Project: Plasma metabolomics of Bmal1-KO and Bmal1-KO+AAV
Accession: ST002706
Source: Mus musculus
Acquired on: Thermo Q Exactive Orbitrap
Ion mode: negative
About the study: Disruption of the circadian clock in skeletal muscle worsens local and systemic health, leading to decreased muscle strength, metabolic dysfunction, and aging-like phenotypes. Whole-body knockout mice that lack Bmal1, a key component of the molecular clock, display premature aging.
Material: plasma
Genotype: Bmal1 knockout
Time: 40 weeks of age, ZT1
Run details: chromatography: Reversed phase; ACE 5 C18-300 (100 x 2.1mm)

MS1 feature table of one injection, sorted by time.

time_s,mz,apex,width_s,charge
202,190.928,2.9e5,46,-
202,146.938,2.8e5,47,-
203,223.072,1.5e5,5,1
204,172.061,8.5e4,5,1
204,90.027,1.1e5,29,-
205,89.991,8.0e4,1,-
206,255.064,3.6e5,6,1
206,174.077,3.2e5,5,1
206,242.943,1.1e5,47,-
206,309.119,9.9e4,7,1
207,158.978,3.1e5,49,-
210,201.038,1.3e5,2,1
210,174.002,1.1e5,2,-
210,125.035,1.5e5,5,-
210,292.079,1.4e5,1,1
211,197.031,1.5e5,3,-
211,167.021,1.6e5,3,-
211,223.072,1.1e5,4,-
212,90.027,9.8e4,1,-
212,254.074,2.3e5,9,-
212,117.019,1.7e5,8,-
212,179.812,1.1e5,3,-
212,180.315,1.1e5,2,-
212,495.195,8.4e4,8,1
212,359.098,3.6e5,5,1
212,587.180,1.3e5,6,-
212,258.146,8.4e4,3,-
212,378.096,7.8e4,3,-
213,252.087,1.8e5,4,-
213,244.119,1.6e5,4,-
213,328.117,9.7e4,7,-
213,203.111,8.8e4,6,-
213,461.064,9.3e4,6,-
213,185.083,8.6e4,5,-
213,399.095,5.8e5,6,1
213,179.021,2.4e5,4,-
213,580.160,1.2e5,4,1
213,212.056,4.8e5,4,1
213,150.056,4.3e5,5,1
213,445.092,1.8e5,5,-
213,367.160,1.6e5,4,1
213,216.042,1.5e5,6,-
213,276.054,1.1e5,8,-
213,596.132,9.1e4,4,-
213,194.046,8.2e4,4,-
213,196.061,6.1e5,5,1
213,451.109,2.1e5,8,-
213,96.969,1.6e5,62,-
213,119.050,1.4e5,5,1
213,148.040,1.2e5,4,-
213,477.109,1.0e5,6,-
213,429.114,8.1e4,6,-
214,405.102,3.6e5,7,1
214,163.040,3.3e5,5,1
214,242.067,2.1e5,5,-
214,586.177,4.3e5,5,-
214,226.072,2.6e5,6,-
214,180.317,1.5e5,3,-
214,90.027,1.1e5,3,-
214,198.077,8.7e4,5,-
214,162.023,1.9e5,5,-
214,179.820,8.1e4,3,-
214,202.048,1.5e5,9,-
215,136.991,7.8e4,4,-
215,200.965,3.4e5,20,1
215,110.970,2.0e5,15,-
215,310.024,2.9e5,9,-
215,89.991,1.0e5,16,-
215,238.025,6.3e5,9,-
215,325.996,1.5e5,9,-
215,172.061,9.5e4,6,-
216,160.007,1.3e5,4,-
216,294.047,1.1e5,10,-
216,240.022,2.1e5,9,-
216,90.027,1.1e5,7,-
217,147.066,2.2e5,6,-
217,264.027,2.8e5,6,-
218,265.043,2.8e5,10,1
218,316.041,3.9e5,12,1
219,102.019,9.8e4,5,-
220,292.079,1.5e5,3,1
220,201.038,1.8e5,4,-
220,174.002,1.2e5,5,-
221,224.999,9.2e4,12,-
222,297.119,1.7e5,6,1
224,317.087,1.1e5,5,-
225,144.066,2.0e5,7,-
230,129.019,1.3e5,7,1
232,326.110,2.8e5,6,1
233,316.081,8.4e4,7,-
234,90.027,8.8e4,4,-
235,202.119,4.1e5,6,-
235,204.981,9.3e4,6,1
235,270.107,8.7e4,6,1
238,145.050,3.0e5,6,1
238,213.038,1.1e5,5,1
242,222.096,1.0e5,5,-
243,219.077,2.8e5,5,-
245,90.027,9.1e4,5,-
246,144.066,1.0e5,6,1
247,210.038,2.1e5,5,1
249,202.119,1.3e5,6,1
250,90.027,8.0e4,2,-
251,90.027,8.3e4,2,-
253,90.027,9.0e4,15,-
258,96.960,1.3e5,126,-
259,191.038,3.2e5,7,-
259,265.092,1.7e5,6,-
263,257.100,4.1e5,4,1
263,253.030,2.3e5,6,1
263,229.069,2.1e5,6,1
263,202.033,1.8e5,6,1
263,175.014,1.3e5,6,1
263,247.013,7.9e4,5,-
265,260.023,4.8e5,6,1
265,286.104,9.7e4,6,1
269,90.027,9.0e4,3,-
271,201.038,2.1e5,14,-
272,150.983,1.1e5,154,-
272,188.092,3.9e5,8,1
272,144.103,3.5e5,9,1
272,248.113,2.2e5,9,1
272,206.972,9.4e4,160,1
272,204.124,1.3e5,9,1
272,382.098,1.0e5,8,1
273,127.001,1.7e5,10,-
273,157.012,7.3e5,16,-
273,316.101,2.0e5,10,-
274,256.080,9.4e4,8,1
275,178.977,4.2e5,161,-
275,96.969,1.5e5,90,-
275,212.054,1.6e5,7,-
275,89.991,7.8e4,25,-
278,297.119,2.4e5,6,1
281,116.071,7.8e4,8,1
281,159.077,1.4e5,6,1
283,90.027,9.2e4,5,-
286,146.961,8.3e4,159,-
287,90.027,8.7e4,1,-
287,111.020,1.7e5,7,1
288,142.051,2.4e5,6,-
288,158.978,3.6e5,159,-
288,317.098,3.5e5,8,1
288,341.059,2.5e5,8,-
289,89.991,7.8e4,6,-
290,90.027,8.8e4,5,-
292,190.928,4.0e5,151,1
292,146.938,3.8e5,153,1
295,198.936,1.6e5,156,-
295,207.931,1.4e5,154,-
295,242.943,1.4e5,151,-
295,235.926,8.7e4,154,-
296,90.027,8.4e4,11,-
299,89.991,7.7e4,9,-
303,199.022,1.2e5,6,-
305,90.027,8.5e4,3,-
308,89.991,8.2e4,6,-
309,96.969,1.4e5,112,-
310,230.114,1.1e5,7,-
311,90.027,8.7e4,20,-
316,185.043,5.3e5,7,1
317,257.100,7.7e4,5,-
318,151.051,1.2e5,8,1
318,187.028,1.7e5,9,-
318,89.991,7.9e4,9,-
319,197.056,5.3e5,8,1
327,245.066,8.7e4,7,1
327,90.027,8.4e4,1,-
329,90.027,8.6e4,5,-
329,171.066,9.4e4,10,1
337,90.027,9.3e4,4,-
338,89.991,8.9e4,5,-
339,90.027,9.3e4,3,-
340,73.029,9.1e4,6,1
341,185.043,4.5e5,7,1
343,89.991,7.9e4,9,-
346,235.082,4.7e5,6,1
347,90.027,8.9e4,7,-
349,90.027,9.1e4,7,-
351,224.054,3.6e5,5,1
352,292.041,8.9e4,5,1
355,72.992,1.3e5,26,-
356,273.145,2.0e5,6,1
357,185.043,2.5e5,9,1
357,286.093,1.7e5,3,1
357,145.050,1.2e5,6,-
360,218.997,1.4e5,5,1
360,381.130,1.0e5,3,1
360,384.149,8.0e4,3,1
361,102.956,1.5e5,153,-
361,188.093,2.7e5,4,1
361,90.027,8.9e4,19,-
361,216.070,1.6e5,3,1
362,267.096,1.9e5,3,1
363,267.073,1.1e5,3,1
363,268.049,9.6e4,3,1
364,172.109,1.4e5,3,1
365,248.960,1.6e5,150,-
366,309.112,1.6e5,3,1
366,204.981,9.6e4,7,1
